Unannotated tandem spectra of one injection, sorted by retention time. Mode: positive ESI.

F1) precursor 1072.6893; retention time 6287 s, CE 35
391.4543|0.06
463.3414|0.16
481.4953|0.06
594.4984|0.13
685.6982|0.04
707.5266|0.61
721.5387|0.09
756.6599|0.17
828.5946|1.00
846.5890|0.07
959.6758|0.49
1000.7319|0.26
1044.7339|0.14
1054.9045|0.13

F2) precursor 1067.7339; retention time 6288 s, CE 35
470.4248|0.50
579.3440|0.35
702.7849|0.65
714.5620|1.00
716.6489|0.48
751.1322|0.46
808.2113|0.46
822.9595|0.87
935.6552|0.76
936.7529|0.58
950.9111|0.34
951.9530|0.96
1016.4454|0.72
1049.8005|0.47

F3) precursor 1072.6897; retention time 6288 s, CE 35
391.3884|0.05
463.3283|0.19
481.3824|0.05
594.5201|0.16
685.6491|0.04
707.5319|0.61
721.5463|0.08
756.6998|0.16
828.5571|1.00
846.6428|0.08
959.6536|0.50
1000.7328|0.21
1044.7910|0.12
1054.8063|0.14

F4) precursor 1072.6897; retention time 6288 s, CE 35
463.3321|0.23
594.4744|0.14
707.5527|0.71
708.5439|0.23
721.5839|0.10
756.6736|0.15
828.6270|1.00
829.5924|0.43
959.6669|0.44
960.6915|0.23
1000.7290|0.18
1001.7690|0.13
1044.7211|0.12
1054.7808|0.12

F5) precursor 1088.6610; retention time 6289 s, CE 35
479.2720|0.14
610.4610|0.05
722.9857|0.05
723.5914|0.47
737.5952|0.10
772.6362|0.13
816.6863|0.06
829.8615|0.04
844.5173|1.00
975.5326|0.44
1000.9261|0.05
1016.6362|0.21
1060.7477|0.17
1070.7192|0.12

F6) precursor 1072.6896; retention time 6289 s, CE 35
391.4214|0.05
463.3193|0.22
481.3727|0.04
594.4216|0.18
685.5582|0.04
707.5476|0.70
721.6344|0.07
756.6177|0.15
828.6021|1.00
846.6226|0.08
959.7230|0.48
1000.7450|0.26
1044.8145|0.16
1054.7194|0.14

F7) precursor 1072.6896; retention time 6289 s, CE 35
463.3643|0.28
594.4362|0.18
707.5226|0.75
708.5532|0.33
721.5656|0.09
756.5972|0.14
828.5623|1.00
829.5829|0.60
959.7339|0.39
960.7025|0.35
1000.8093|0.17
1001.7319|0.17
1044.7046|0.12
1055.7498|0.13

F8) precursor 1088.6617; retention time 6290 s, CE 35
479.1414|0.08
610.4271|0.09
723.5685|0.48
735.6425|0.05
737.5646|0.05
772.5873|0.11
816.6080|0.05
844.4741|1.00
974.4294|0.05
975.7239|0.35
990.6716|0.07
1016.8831|0.13
1060.9288|0.10
1070.7844|0.09

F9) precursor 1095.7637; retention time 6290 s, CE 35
570.1414|0.12
595.4584|0.16
711.5922|0.11
753.7499|0.13
945.5710|0.02
948.5642|0.05
951.9114|0.05
1007.3835|0.02
1050.0969|0.10
1059.8518|0.29
1076.4587|0.09
1077.8147|1.00

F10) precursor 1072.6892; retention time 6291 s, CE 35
463.2800|0.27
594.4136|0.17
707.5831|0.70
708.5332|0.31
756.6357|0.15
828.5675|1.00
829.5933|0.61
959.6700|0.42
960.7415|0.36
1000.7394|0.15
1001.8062|0.17
1044.8003|0.13
1054.6671|0.11
1055.8187|0.14

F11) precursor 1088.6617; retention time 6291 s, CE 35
479.2994|0.09
723.5322|0.48
735.4607|0.03
737.3510|0.06
772.5836|0.12
816.6127|0.06
844.5991|1.00
945.7266|0.04
975.6027|0.40
1000.6924|0.03
1016.8557|0.16
1044.7600|0.03
1060.7555|0.12
1070.4089|0.06

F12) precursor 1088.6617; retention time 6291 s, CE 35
479.2934|0.14
610.4812|0.12
723.4869|0.49
724.5873|0.26
772.5900|0.12
844.5594|1.00
845.5416|0.54
975.6316|0.34
976.7250|0.23
1016.7308|0.14
1017.7896|0.13
1060.7471|0.15
1070.7655|0.11
1071.7919|0.10

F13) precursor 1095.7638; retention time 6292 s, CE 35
603.6106|0.51
754.1638|0.20
839.9221|0.08
1038.8911|0.52
1060.9031|0.17
1078.7863|1.00

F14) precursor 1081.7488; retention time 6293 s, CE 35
595.8180|0.46
730.2101|0.31
837.6118|0.28
886.8085|1.00
934.8480|0.26
968.9475|0.95

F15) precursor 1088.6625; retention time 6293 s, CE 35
479.2719|0.13
723.4913|0.60
724.5098|0.28
772.5115|0.09
816.6002|0.09
844.5198|1.00
845.5547|0.47
975.5923|0.32
976.6302|0.21
1016.7987|0.18
1017.7136|0.12
1060.6306|0.14
1061.6047|0.08
1071.6862|0.08

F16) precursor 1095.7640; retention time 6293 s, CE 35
403.4032|0.14
422.4911|0.12
561.9976|0.09
714.9445|0.07
726.4741|0.15
745.7816|0.06
754.4356|1.00
917.4656|0.13
919.3677|0.35
980.3071|0.11
1020.5730|0.30
1037.6914|0.12
1060.8661|0.29
1078.3499|0.79

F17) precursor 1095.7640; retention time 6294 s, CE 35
385.2518|0.15
424.2227|0.17
578.3324|0.29
587.4034|0.27
601.7102|0.19
718.5609|0.15
730.5068|0.27
743.7243|0.17
755.6737|0.21
799.4529|0.14
803.7604|0.17
1039.8009|0.20
1079.2319|0.95
1079.8923|1.00

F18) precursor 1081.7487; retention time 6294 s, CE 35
618.5077|0.65
651.4553|0.25
660.8558|0.46
820.5713|1.00
894.4773|0.68
1019.5985|0.75
1042.9186|0.46
1063.8838|0.82

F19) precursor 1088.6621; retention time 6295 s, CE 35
479.3370|0.11
610.3610|0.11
723.4741|0.57
724.5286|0.21
772.5858|0.12
844.5295|1.00
845.5443|0.44
975.6718|0.33
976.5876|0.19
1016.6365|0.17
1017.7477|0.13
1060.7416|0.15
1061.7014|0.10
1070.6416|0.09

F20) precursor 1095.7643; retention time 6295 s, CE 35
712.5638|0.12
717.4218|0.13
753.2467|0.13
754.6854|0.28
811.7410|0.11
869.2001|0.13
884.7139|0.21
937.8538|0.12
980.6543|0.13
1006.2764|0.20
1036.6973|0.12
1060.8081|0.41
1078.0941|0.68
1078.8691|1.00

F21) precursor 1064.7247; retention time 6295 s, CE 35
455.3125|0.15
568.4345|0.13
610.4375|0.34
699.4202|1.00
709.5918|0.11
713.5489|0.26
723.5077|0.23
836.5125|0.11
905.3481|0.12
933.6691|0.40
951.2209|0.15
951.8429|0.15
1036.7914|0.16
1046.6427|0.69

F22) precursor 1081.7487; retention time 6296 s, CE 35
507.4122|0.18
625.4258|0.26
639.0642|0.17
649.6837|0.18
711.7181|0.18
738.7842|0.15
757.5361|0.18
923.8282|0.17
934.0067|0.25
982.6194|0.18
1010.0929|0.20
1012.5415|0.46
1062.8757|0.83
1063.8656|1.00

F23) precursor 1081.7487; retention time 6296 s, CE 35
624.4974|0.33
642.2715|0.72
664.5968|0.20
703.3855|0.49
722.4188|0.27
736.5670|0.21
745.7527|0.19
769.6006|0.40
906.8551|0.32
969.0702|0.26
982.7954|0.23
1020.5979|0.23
1051.0627|0.21
1064.6035|1.00

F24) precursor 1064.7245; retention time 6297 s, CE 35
455.3364|0.13
568.3825|0.35
610.3680|0.18
699.4612|1.00
713.3376|0.13
723.3392|0.16
820.4146|0.18
836.5272|0.28
905.3490|0.16
915.6113|0.14
933.5856|0.21
951.7994|0.15
1028.4868|0.16
1046.7258|0.64

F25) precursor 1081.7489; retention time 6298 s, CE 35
413.2754|0.23
509.4131|0.13
547.5354|0.40
613.4519|0.12
670.0174|0.13
730.7959|0.64
806.6099|0.18
951.8081|0.38
966.1614|0.58
980.7903|0.13
984.7689|0.27
1020.7469|0.20
1063.9855|0.14
1064.6260|1.00

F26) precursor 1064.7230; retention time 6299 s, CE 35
497.2947|0.12
568.3080|0.10
592.3716|0.13
610.3729|0.18
681.4993|0.13
699.5600|1.00
713.3853|0.12
723.4509|0.26
820.3789|0.14
836.4642|0.19
933.5479|0.32
951.6687|0.23
1028.5670|0.07
1046.7397|0.52

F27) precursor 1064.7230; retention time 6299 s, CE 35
455.1887|0.28
456.2649|0.14
593.2867|0.19
610.3009|0.15
611.3909|0.18
699.5284|0.94
700.5304|0.83
724.3816|0.14
906.3446|0.25
934.5884|0.22
950.6421|0.15
952.3608|0.55
1046.9514|0.22
1047.8015|1.00

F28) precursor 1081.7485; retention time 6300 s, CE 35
572.2866|0.09
703.0155|0.08
740.7418|0.04
741.6901|0.03
788.6441|0.19
799.8453|0.39
807.6936|0.31
837.5365|0.17
886.2218|0.09
993.8518|0.12
1046.7350|0.10
1054.6885|0.09
1064.6733|1.00

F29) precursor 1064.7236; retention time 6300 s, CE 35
455.2378|0.14
568.2995|0.12
610.3335|0.26
681.4078|0.18
699.4421|1.00
700.4994|0.60
723.4384|0.12
836.6302|0.14
905.4443|0.13
933.4974|0.28
934.5597|0.24
951.5359|0.19
1046.5586|0.45
1047.6658|0.40

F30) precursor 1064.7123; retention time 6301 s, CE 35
366.3261|0.07
408.3786|0.18
455.3470|0.13
471.5107|0.16
505.1550|0.08
610.4062|0.39
681.4976|0.12
699.4673|1.00
723.0732|0.08
870.2013|0.09
905.8901|0.08
933.7494|0.40
951.7856|0.21
1046.6808|0.75

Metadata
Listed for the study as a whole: food metagenome, blank sample
Acquired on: LTQ-FT (Thermo Fisher Scientific)
Run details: food: Natto; organism: food metagenome
Title: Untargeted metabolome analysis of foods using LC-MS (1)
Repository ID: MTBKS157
